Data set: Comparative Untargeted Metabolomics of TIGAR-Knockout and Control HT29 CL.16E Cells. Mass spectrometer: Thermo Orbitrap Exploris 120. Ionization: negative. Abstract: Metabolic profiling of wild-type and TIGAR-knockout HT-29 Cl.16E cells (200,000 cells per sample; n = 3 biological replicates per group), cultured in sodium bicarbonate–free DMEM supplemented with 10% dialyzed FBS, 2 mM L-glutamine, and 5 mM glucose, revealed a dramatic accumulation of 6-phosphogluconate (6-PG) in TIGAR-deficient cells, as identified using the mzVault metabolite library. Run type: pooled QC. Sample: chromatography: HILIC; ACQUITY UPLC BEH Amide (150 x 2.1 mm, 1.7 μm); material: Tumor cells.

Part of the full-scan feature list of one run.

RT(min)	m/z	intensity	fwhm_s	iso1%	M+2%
8.75	228.9319	1.3e5	23	-	-
8.75	398.1232	1.0e5	21	-	-
8.75	250.9063	8.0e4	42	-	-
8.77	154.9505	1.1e5	8	-	-
8.78	156.9551	1.8e5	38	-	-
8.78	176.8434	1.4e5	41	-	-
8.79	180.9917	1.8e5	51	-	-
8.79	244.9058	1.0e5	24	-	-
8.80	204.9133	1.8e5	34	-	-
8.81	160.0377	1.2e5	3	-	-
8.81	172.9291	7.8e4	42	-	-
8.81	246.9635	6.9e4	20	-	-
8.87	182.9726	1.2e5	31	-	-
8.87	184.9652	7.5e4	8	-	-
8.91	188.9393	1.3e5	34	-	-
8.91	160.0377	1.3e5	3	-	-
8.96	184.9652	6.8e4	3	-	-
9.04	336.3273	1.6e5	19	-	-
9.04	157.1234	9.8e4	21	-	-
9.05	199.1704	9.9e4	16	-	-
9.06	241.2174	3.0e5	18	18	-
9.06	250.1449	1.5e5	16	-	-
9.06	338.3148	1.5e5	19	-	-
9.06	257.2395	7.5e4	18	-	-
9.06	160.0377	1.3e5	4	-	-
9.08	284.2677	2.3e5	19	-	-
9.08	309.2800	1.5e5	17	-	-
9.08	253.2174	1.4e5	19	-	-
9.08	205.1598	8.6e4	25	-	-
9.09	279.2330	1.3e5	19	23	-
9.09	282.2520	3.3e5	18	-	-
9.09	227.2017	3.1e5	17	18	-
9.09	269.2486	2.3e5	18	18	-
9.09	219.1755	7.9e4	17	-	-
9.11	166.0146	2.4e5	14	-	-
9.14	192.9033	9.4e4	59	-	-
9.15	210.9138	9.4e4	54	-	-
9.16	196.9654	8.4e4	39	-	-
9.17	160.0377	1.4e5	2	-	-
9.17	161.0218	8.6e4	2	-	-
